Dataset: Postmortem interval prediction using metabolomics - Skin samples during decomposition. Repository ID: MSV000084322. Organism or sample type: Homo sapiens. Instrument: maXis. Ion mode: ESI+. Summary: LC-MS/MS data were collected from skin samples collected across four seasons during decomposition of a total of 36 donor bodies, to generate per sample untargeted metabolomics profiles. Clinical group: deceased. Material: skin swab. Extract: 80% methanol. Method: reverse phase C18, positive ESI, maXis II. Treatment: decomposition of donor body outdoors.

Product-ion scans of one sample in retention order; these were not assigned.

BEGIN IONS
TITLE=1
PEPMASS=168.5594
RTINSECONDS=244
105.0327 100
109.0585 18
123.1175 17
130.9595 6
141.0566 13
149.0064 13
151.0120 12
151.0286 10
151.1171 10
END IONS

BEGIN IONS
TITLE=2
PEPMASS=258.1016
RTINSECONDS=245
99.0838 9
105.0305 42
106.0429 19
118.0966 9
119.0941 7
123.0794 11
126.0461 8
143.0728 7
160.9913 36
162.9838 8
163.0782 100
164.0436 6
164.0803 95
165.0871 11
173.1227 8
175.0066 6
178.9906 8
191.0590 10
195.1423 6
197.0106 29
214.9861 14
215.0162 73
216.0241 16
217.1485 8
219.0220 10
238.1631 10
239.1227 8
239.1707 16
240.1319 42
240.2304 7
241.0950 11
241.1564 8
255.0588 7
256.2065 6
258.1014 66
END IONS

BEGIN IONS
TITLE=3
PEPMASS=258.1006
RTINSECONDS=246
89.0392 6
101.0639 7
105.0031 7
105.0315 19
106.0411 10
117.0939 33
118.0797 6
125.0958 6
135.1074 6
160.9886 27
163.0744 75
163.1224 7
164.0815 100
165.0805 18
171.0392 8
179.0009 26
179.9905 8
191.0599 18
196.9954 9
197.0141 24
197.0886 5
199.1074 5
206.0921 7
209.0643 8
215.0216 68
216.0215 7
219.0135 6
239.1290 16
239.1664 5
240.1292 76
240.1916 6
241.1367 9
251.0261 7
253.0146 7
255.0535 11
258.0992 91
END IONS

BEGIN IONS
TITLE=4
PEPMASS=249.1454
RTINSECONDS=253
93.0662 4
105.0397 1
111.0839 4
123.9029 3
124.0339 5
126.0832 2
127.0779 5
151.0386 4
161.0814 5
171.0865 4
176.1138 3
179.1089 3
191.1115 4
196.9950 3
197.0179 5
207.0271 4
207.1625 4
213.1026 3
215.0078 4
227.0595 5
230.1575 2
231.1329 5
233.1739 3
237.0754 2
249.1446 100
END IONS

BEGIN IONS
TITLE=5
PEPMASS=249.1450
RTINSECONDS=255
101.0252 12
139.1113 10
149.0669 10
157.0836 8
172.8360 15
173.0957 16
187.2157 5
191.1342 8
193.1486 13
197.1264 10
210.0618 6
215.0640 13
233.1089 9
247.0874 5
249.1444 100
END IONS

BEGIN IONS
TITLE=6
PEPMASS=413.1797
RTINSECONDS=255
87.0296 11
89.0622 25
105.0371 10
109.0648 11
115.0381 18
117.0642 15
133.1027 13
135.1079 11
149.0588 100
150.0645 10
157.0964 11
157.1167 10
175.1096 36
193.0559 16
193.0879 41
193.1481 10
203.0917 67
204.0940 11
211.0928 33
235.1034 14
247.1230 31
248.1190 14
251.1681 10
265.1699 12
307.1103 36
308.1004 11
351.1302 15
377.2594 11
385.2018 14
393.2343 15
393.2662 10
395.2328 10
397.1083 10
411.1430 10
411.2021 14
411.2335 23
END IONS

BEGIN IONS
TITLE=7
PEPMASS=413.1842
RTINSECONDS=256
93.0320 24
97.1033 27
115.0419 27
120.0842 24
121.0921 24
125.0545 24
125.1009 23
149.0280 26
149.0606 52
157.1046 37
160.1191 22
171.1021 27
175.1083 24
189.1064 49
193.0723 26
195.0595 33
203.0844 23
203.1031 24
209.1525 27
225.1051 32
227.1365 31
235.1325 100
238.1153 27
239.1299 28
245.1456 23
247.1207 25
295.1600 56
296.1527 27
297.1508 23
305.2073 29
307.1148 40
308.1143 32
355.1899 22
397.2316 41
411.1555 52
411.2160 70
END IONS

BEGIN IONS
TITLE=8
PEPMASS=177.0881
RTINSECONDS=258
147.0446 4
177.0909 100
END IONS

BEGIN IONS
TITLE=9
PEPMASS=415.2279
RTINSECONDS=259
90.0349 6
107.0819 11
125.0950 10
130.1206 15
141.0943 8
149.0528 6
172.1037 6
175.1144 9
189.1113 23
190.1026 5
191.1378 6
211.0987 5
225.0957 6
225.1434 6
227.1293 24
245.0774 5
245.1367 6
259.0875 12
261.1089 100
262.1147 24
272.2289 8
293.2140 8
296.0724 6
302.0263 6
302.1823 8
302.2305 30
304.1560 6
313.0819 6
323.1840 6
332.1785 8
359.1962 7
379.2404 6
413.1412 6
413.2426 12
413.2905 7
415.2328 73
END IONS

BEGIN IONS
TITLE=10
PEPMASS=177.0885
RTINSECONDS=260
97.0222 18
113.0915 11
147.0831 14
149.0156 11
177.0864 100
END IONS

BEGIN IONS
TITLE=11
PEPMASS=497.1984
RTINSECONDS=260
91.0552 3
153.0446 3
167.1110 4
173.0871 3
175.1198 5
176.0888 2
179.0760 4
233.0771 5
233.1171 4
235.1326 12
236.1400 2
239.1080 4
249.0852 2
259.0903 11
261.1086 100
262.1139 13
307.1966 3
317.1358 6
318.1497 3
337.1068 3
348.1213 2
377.1564 11
436.1555 2
437.1000 3
437.1817 14
438.1772 4
461.3174 2
472.1739 3
477.1912 3
477.2772 3
481.2629 4
495.1556 3
495.2261 5
495.2829 3
495.3199 3
497.1968 67
END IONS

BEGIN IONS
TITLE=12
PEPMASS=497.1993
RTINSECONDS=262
85.0243 2
147.1193 3
163.0869 3
175.1165 4
183.1032 4
185.1250 3
228.1246 3
235.1251 3
239.1311 3
258.1180 3
259.0864 8
260.0963 3
261.1090 100
262.1106 10
289.1138 4
317.1406 5
337.0959 6
361.2704 3
377.1103 3
377.1545 6
378.1671 3
401.1449 3
417.0980 3
437.1309 2
437.1896 7
438.1815 4
458.1896 3
465.2207 3
477.2309 5
479.2792 5
483.3612 6
494.3204 3
495.2117 7
495.2605 5
495.3111 4
497.1987 56
END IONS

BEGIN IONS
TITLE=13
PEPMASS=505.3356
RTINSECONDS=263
125.0972 2
133.0786 2
138.1408 2
161.0827 2
163.1082 2
177.0926 2
179.1088 2
191.1363 2
227.1264 3
228.1347 3
233.0850 5
234.0856 3
237.0962 2
241.1371 2
248.1153 2
261.1099 6
265.1257 2
265.1475 3
267.0458 2
267.1527 8
285.0672 2
285.1943 2
293.1755 3
339.2203 2
345.1500 2
363.1634 2
434.2218 2
445.1188 2
459.1992 2
461.1355 2
471.1840 2
471.2844 3
489.2517 2
503.2203 2
503.2836 3
505.3332 100
END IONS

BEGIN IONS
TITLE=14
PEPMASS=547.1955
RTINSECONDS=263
131.0854 4
177.1011 3
185.1346 3
227.1310 5
233.0735 9
234.0440 3
251.1057 3
261.1125 16
262.1086 3
269.1613 3
271.1096 3
277.1706 3
307.1172 3
307.1584 8
309.1924 6
333.1426 5
335.1747 3
336.1968 4
336.9369 3
337.0442 8
337.1067 100
338.1104 10
339.1143 6
369.1851 3
371.2817 3
374.1302 3
383.1224 3
433.2230 4
437.2712 3
449.1428 3
449.2617 3
471.1908 5
530.2906 3
545.2448 3
545.2734 3
545.3254 4
END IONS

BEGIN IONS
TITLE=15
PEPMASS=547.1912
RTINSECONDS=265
109.0958 5
140.0725 3
151.1118 3
163.1140 3
167.1094 3
169.0973 3
172.1247 3
177.0922 7
186.1055 4
228.1350 4
233.0344 5
233.0728 12
234.0812 5
247.2028 3
261.1099 11
263.2109 3
307.1551 6
308.1917 3
309.2039 4
317.1430 3
324.1634 3
335.1122 3
335.1618 7
337.0439 8
337.1036 100
337.1603 5
337.1995 4
338.1083 20
339.1695 3
349.1379 3
401.9354 3
513.2538 3
544.3259 3
545.1942 4
545.2654 8
547.1888 5
END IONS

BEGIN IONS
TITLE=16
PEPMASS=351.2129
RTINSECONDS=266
93.0710 4
95.0835 3
99.0408 3
107.0622 3
111.0817 3
139.0754 3
149.0774 3
165.0544 3
173.0560 4
181.0676 3
183.0435 3
183.1081 6
192.1251 4
211.0962 3
217.0762 3
219.1324 3
220.0992 3
221.1061 3
227.1731 3
228.1019 3
237.0455 3
239.1329 3
245.1593 3
251.0798 3
269.0945 3
269.1327 3
281.1263 4
286.0864 3
286.1679 3
287.2172 3
307.2017 5
315.2064 7
317.1360 2
333.1988 3
349.1959 21
351.2117 100
END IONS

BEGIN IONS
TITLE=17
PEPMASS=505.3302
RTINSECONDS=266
125.0813 6
143.1105 6
169.1083 6
177.1209 5
197.1193 6
207.0920 5
220.1615 5
227.1222 17
231.1382 5
233.0408 5
233.0743 11
233.1000 5
233.1263 5
241.0734 8
243.1515 7
245.1201 5
249.1049 6
261.0619 5
261.1008 22
265.1432 10
266.1327 6
267.1427 14
267.1682 8
293.1831 5
296.0909 6
308.1688 5
311.1817 5
321.0984 6
337.1822 5
341.0930 6
352.1745 5
400.1848 6
471.2618 13
503.1907 11
503.3120 7
505.3346 100
END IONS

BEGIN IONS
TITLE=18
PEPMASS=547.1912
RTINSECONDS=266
123.0808 3
129.0700 2
171.1178 2
179.0217 2
180.1067 2
191.1176 3
206.1070 2
207.1250 2
227.1339 2
229.1125 3
233.0781 15
234.0913 3
260.3028 3
261.0701 3
261.1059 11
262.1056 4
265.1379 3
267.0623 2
273.1767 3
278.2268 4
308.8692 2
309.1708 4
335.1518 7
337.1032 100
338.1099 19
339.1035 5
349.2014 4
406.1805 3
419.2235 3
473.2563 3
509.2586 2
527.2574 3
527.3097 3
529.2975 2
545.2681 5
545.3087 4
END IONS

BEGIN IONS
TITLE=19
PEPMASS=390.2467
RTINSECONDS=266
91.0546 40
103.0620 58
111.0501 44
118.0322 49
118.0524 52
125.0929 64
149.0192 41
170.0611 53
173.0901 46
181.0888 53
183.0901 39
190.0499 40
200.1566 54
201.0847 38
210.1472 52
211.0506 36
215.1047 58
217.0912 41
218.0895 40
224.1462 50
231.0732 44
231.1289 61
235.1837 48
247.1088 43
261.1866 68
262.1242 38
271.1969 40
285.0899 45
295.2217 59
329.1614 48
353.1613 41
369.2267 43
371.3109 51
372.1756 100
374.2308 56
388.2953 65
END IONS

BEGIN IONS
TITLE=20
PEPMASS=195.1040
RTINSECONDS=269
82.9878 81
107.0602 8
113.0634 15
125.0610 16
133.0873 24
135.1109 6
139.0581 31
171.1061 19
176.1473 8
178.0949 20
179.1176 23
190.9903 13
193.0771 15
195.1041 100
END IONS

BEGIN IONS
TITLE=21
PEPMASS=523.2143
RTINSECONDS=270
93.0727 8
125.0879 7
163.0765 6
168.1337 8
211.1261 6
218.1494 7
219.1408 7
233.0821 10
243.1683 7
244.2702 7
261.1133 16
262.0783 6
262.1120 11
263.1051 8
267.1635 16
275.2129 8
283.1488 6
285.1779 7
294.1741 9
320.1060 8
335.1699 7
343.1313 8
365.1209 10
369.2343 6
376.1850 7
403.1685 30
460.0107 7
463.1968 24
487.2960 7
498.9672 7
520.2906 9
520.6809 7
521.0279 10
521.2755 22
521.3260 25
523.2124 100
END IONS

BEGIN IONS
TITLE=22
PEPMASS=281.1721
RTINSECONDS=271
95.0825 5
97.0693 3
99.0468 4
99.0833 7
109.0578 3
111.1125 3
113.1025 6
123.0794 4
128.0998 3
149.1343 4
155.0965 3
168.1081 6
170.1099 4
175.1640 4
177.1616 9
193.1757 5
197.0572 7
199.0698 4
207.1492 4
211.0704 7
217.0819 4
220.1646 3
221.1438 4
235.0371 3
238.9352 4
239.0943 4
247.1324 5
259.0270 4
263.1381 3
264.0277 3
264.1643 3
265.1389 3
265.1850 4
265.2554 10
279.1541 3
281.1726 100
END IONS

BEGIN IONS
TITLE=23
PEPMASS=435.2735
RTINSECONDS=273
123.9560 5
147.1167 4
166.0830 4
180.0903 5
187.1400 5
189.1040 8
201.1314 5
222.1027 4
223.0493 4
225.8818 4
227.1308 10
228.1328 6
232.1473 5
233.0821 8
245.1399 10
252.1537 5
261.1084 9
265.1057 5
281.2205 5
289.1341 4
291.1137 5
303.1094 5
313.3118 6
345.1664 5
377.1588 6
399.2323 6
400.2380 5
415.2448 16
416.2263 7
417.2064 8
418.2051 4
419.1994 6
420.1000 6
433.1833 9
433.2516 21
435.2731 100
END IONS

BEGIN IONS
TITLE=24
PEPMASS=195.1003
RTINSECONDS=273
81.0489 14
82.9880 32
105.0391 21
133.0927 33
134.0866 13
137.1047 19
149.0533 19
149.1317 8
167.1438 10
171.9457 26
177.1245 5
179.1230 25
190.9845 24
195.0983 100
END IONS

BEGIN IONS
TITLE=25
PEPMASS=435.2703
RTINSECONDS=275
107.0896 24
109.1070 21
124.1233 20
149.0541 21
185.0970 19
189.1227 20
190.0915 19
195.1004 22
207.0684 22
207.1034 21
221.1613 21
223.0962 30
228.1740 21
233.0816 39
233.1417 18
246.1258 23
246.1522 22
249.2153 20
253.0554 25
259.1804 18
261.0766 19
265.1447 24
277.1324 19
279.1155 27
289.1615 27
289.2536 22
357.1971 21
366.1473 18
373.1983 19
393.3031 24
415.3297 18
416.2317 19
417.2446 24
433.2218 100
433.2476 78
433.3051 23
END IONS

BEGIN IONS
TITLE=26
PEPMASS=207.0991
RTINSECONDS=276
105.0262 11
163.1128 9
186.1401 7
189.1126 10
203.0044 5
207.0961 100
END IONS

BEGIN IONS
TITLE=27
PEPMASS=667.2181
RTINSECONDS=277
99.0831 3
101.0510 3
131.0794 3
141.1302 3
181.0856 3
193.0549 3
197.0776 3
213.1264 3
227.1296 3
237.0736 3
247.1223 3
289.1541 3
309.2141 3
325.1956 5
335.1808 8
337.0986 53
338.1011 7
345.1356 3
351.2039 6
352.1880 3
352.2303 4
353.0989 100
353.1710 3
353.2043 4
354.0347 3
354.1036 16
355.1014 7
355.1921 5
365.1252 6
368.1942 3
417.1962 3
428.2690 3
664.3295 4
664.4171 3
665.2891 5
665.3688 5
END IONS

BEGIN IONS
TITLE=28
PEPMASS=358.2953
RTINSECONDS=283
76.0413 6
105.0323 5
112.0410 3
113.1042 3
118.0754 3
121.0657 3
135.0682 3
155.0755 4
163.0763 27
176.1087 3
179.1173 3
188.1432 3
191.0749 3
199.1328 3
210.1746 3
222.1136 8
228.1938 8
239.1278 6
240.1251 6
247.2491 3
254.1148 3
265.2384 3
267.0993 3
295.2162 3
305.1473 3
305.2091 4
328.0799 3
333.1379 3
339.2016 5
340.1936 5
340.2607 3
356.2214 3
356.2665 4
356.2951 6
356.3290 3
358.2928 100
END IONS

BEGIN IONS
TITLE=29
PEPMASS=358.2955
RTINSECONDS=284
76.0412 8
95.0378 8
97.0447 9
97.0585 11
105.0360 19
107.0846 8
126.1045 10
143.1092 11
149.0986 10
163.0733 94
163.1359 10
165.0502 8
183.0758 12
185.1100 8
191.0684 9
204.0919 10
213.0731 8
222.0768 10
225.1117 8
233.0654 9
241.0085 8
263.0762 15
269.1652 10
275.1573 8
290.1655 9
295.2794 9
303.1693 12
319.1284 8
325.9976 12
341.2043 13
341.2375 13
347.6524 10
356.1935 13
356.2200 9
356.3192 15
358.2970 100
END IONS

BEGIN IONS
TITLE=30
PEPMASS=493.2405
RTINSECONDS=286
123.0371 3
147.1080 3
181.1207 4
198.1521 2
221.0970 3
227.1350 2
233.0838 4
233.1193 3
238.1032 3
247.0889 4
249.1219 3
261.1274 3
267.1507 3
273.1091 3
275.1613 3
283.1700 3
289.1865 3
295.1710 4
301.2902 3
303.1614 2
311.2238 3
321.1587 4
322.2817 4
323.1426 3
323.1933 4
328.2844 3
333.2070 3
337.1012 4
349.1673 3
407.1715 3
475.2690 3
490.2928 3
491.2074 4
491.2637 9
491.3117 5
493.2391 100
END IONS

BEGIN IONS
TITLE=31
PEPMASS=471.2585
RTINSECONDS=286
97.0903 5
107.0852 6
109.1003 5
149.0524 6
155.1333 8
165.1375 5
179.0720 6
182.1200 5
183.0786 7
184.1182 6
187.1064 8
189.1114 8
226.1718 5
227.1294 61
228.1197 8
231.1397 6
233.0817 21
245.1392 22
261.1076 100
262.1166 17
269.0829 6
287.1681 6
296.1976 6
300.2903 11
338.1157 5
371.2411 6
410.1646 5
435.3025 8
453.1911 9
453.2430 56
454.2466 7
468.3847 8
469.1432 11
469.1775 13
469.2307 8
469.2766 11
END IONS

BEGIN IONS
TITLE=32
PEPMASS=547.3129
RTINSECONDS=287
137.0931 4
171.1015 8
189.1090 6
227.0913 4
227.1286 7
231.1400 4
233.0801 12
261.0929 5
261.1123 5
263.1047 4
277.1418 4
300.2822 19
301.2998 5
304.1365 4
311.2054 4
337.0334 6
337.1030 100
338.1100 23
339.1038 4
339.2055 4
341.2050 7
349.1486 4
359.2037 5
373.2187 6
387.2004 10
401.1900 4
415.2483 4
445.3220 4
489.3570 4
511.2922 9
529.2708 5
529.3069 16
545.2532 5
545.2997 5
545.3410 5
545.4064 4
END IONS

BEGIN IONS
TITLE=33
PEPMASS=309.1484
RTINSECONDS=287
99.0478 9
99.0778 5
113.0621 7
121.0617 5
125.0953 5
133.0670 12
137.0509 6
139.0870 5
157.0608 5
162.0635 12
163.0560 5
167.0865 7
170.0675 5
173.0895 7
173.1265 5
177.0812 6
201.1648 5
221.1164 5
222.0667 5
230.0920 6
235.0759 15
236.0754 9
248.1768 5
249.1465 5
252.0783 6
256.1040 5
263.1965 5
273.1827 5
275.2023 6
277.1194 9
291.1983 26
292.2032 5
293.2087 6
295.0273 5
307.1573 15
309.1479 100
END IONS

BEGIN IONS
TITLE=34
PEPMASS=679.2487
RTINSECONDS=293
95.0445 3
181.0722 2
203.0780 3
227.0999 2
239.1378 3
301.0905 2
335.1896 3
335.2201 6
336.1786 3
337.0258 3
337.1031 58
337.2342 3
338.1119 10
351.2138 8
353.2168 6
363.2261 4
365.0430 3
365.1357 100
366.1351 22
366.2039 3
367.1349 5
367.1910 2
367.2208 4
369.1175 3
383.1479 3
383.1831 3
383.2091 3
425.2829 4
557.2783 2
613.4422 3
621.2281 3
641.3880 2
676.2993 4
677.2883 3
677.3250 5
677.3823 7
END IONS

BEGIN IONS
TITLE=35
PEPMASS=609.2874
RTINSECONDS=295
163.0782 8
209.0639 6
211.0931 5
221.1911 5
249.0711 5
255.1051 6
261.1088 7
279.1943 7
293.1769 6
295.1064 7
297.2496 8
299.0909 7
305.2151 5
307.2052 8
337.1068 9
339.1643 8
345.1720 5
347.1656 5
365.1348 30
366.1407 10
367.2246 7
380.1752 6
389.6750 5
399.1686 6
421.1832 6
427.2366 7
455.2002 6
547.2990 6
549.2376 9
599.2742 6
606.2626 10
607.2104 6
607.2839 13
607.3326 17
607.3853 8
609.2823 100
END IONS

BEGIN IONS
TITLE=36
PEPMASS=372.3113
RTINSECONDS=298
90.0546 9
109.0651 5
134.0714 5
138.0814 4
139.0892 5
143.1106 4
150.1288 4
163.1511 7
179.1507 4
183.1421 4
190.1025 4
197.0825 4
201.1018 4
202.1521 6
219.0499 4
227.1648 4
229.1016 7
261.1377 4
275.2062 4
277.2105 5
285.2421 4
310.2018 5
311.1664 3
317.2300 4
333.1717 7
335.2470 4
337.2404 9
352.2108 4
354.1464 4
354.2640 4
355.2092 7
356.2253 4
370.2001 3
370.2612 5
370.3360 5
372.3085 100
END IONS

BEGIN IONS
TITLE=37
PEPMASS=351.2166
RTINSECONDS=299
83.8664 40
95.0497 32
97.1034 34
128.0645 26
135.1188 94
159.0848 35
159.1165 27
171.1213 34
185.1108 41
189.0904 60
194.1151 36
195.1046 41
197.1126 30
201.0958 27
216.1285 34
237.1028 32
247.1312 52
247.1550 34
259.0906 30
261.1963 30
265.1441 25
278.0940 38
287.2269 25
288.2330 39
291.7166 30
293.2182 82
293.2418 32
297.2197 27
306.2493 54
311.1155 26
315.2411 26
333.2410 43
333.2987 27
335.2018 31
339.1958 31
349.1976 100
END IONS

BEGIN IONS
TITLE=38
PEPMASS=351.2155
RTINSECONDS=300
76.8792 6
105.0242 6
119.0846 8
128.1186 7
140.0815 5
147.1216 7
149.0665 9
173.1067 6
175.1505 4
185.1198 9
190.0406 4
191.0174 7
227.1370 5
235.0575 6
251.1314 5
252.2166 9
260.1576 4
263.1340 7
275.2025 8
278.1258 4
285.0490 4
287.1949 6
291.1683 7
293.1662 6
305.1665 4
315.1850 6
315.2111 4
317.1954 6
331.2088 8
333.1961 9
333.2965 5
345.8597 4
349.1638 14
349.1988 41
349.2325 14
351.2125 100
END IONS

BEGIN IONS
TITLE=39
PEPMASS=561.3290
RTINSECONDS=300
125.1028 24
165.0874 24
171.1019 26
189.1082 58
213.1171 51
217.1049 31
227.1358 29
245.1407 33
261.1106 44
271.0887 23
279.1589 78
294.1634 23
307.0353 35
307.0603 24
307.0977 81
324.2628 24
337.0950 37
337.1038 37
338.1092 34
346.0205 28
351.1804 42
351.2283 38
363.1754 23
373.2282 79
374.2047 22
387.2379 25
401.2144 32
416.2484 32
425.1921 31
447.2698 23
542.3035 36
543.3140 33
543.3506 37
559.2328 47
559.3182 44
561.3350 100
END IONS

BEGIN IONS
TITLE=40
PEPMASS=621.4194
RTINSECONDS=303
155.1051 3
173.0991 3
189.0973 3
191.1746 3
217.0951 3
221.1436 3
227.1225 3
233.0717 4
259.0908 3
295.1610 3
296.1637 3
297.1503 3
305.1702 4
307.0943 13
307.1623 4
321.1643 3
334.2164 3
337.0094 4
337.0575 6
337.0984 16
338.0877 3
347.1855 3
365.1381 7
374.2304 3
375.1353 4
392.2609 3
417.2111 3
437.2101 3
438.7958 3
447.1680 3
551.3510 4
576.3297 3
583.3568 3
619.3512 8
619.3837 9
621.4191 100
END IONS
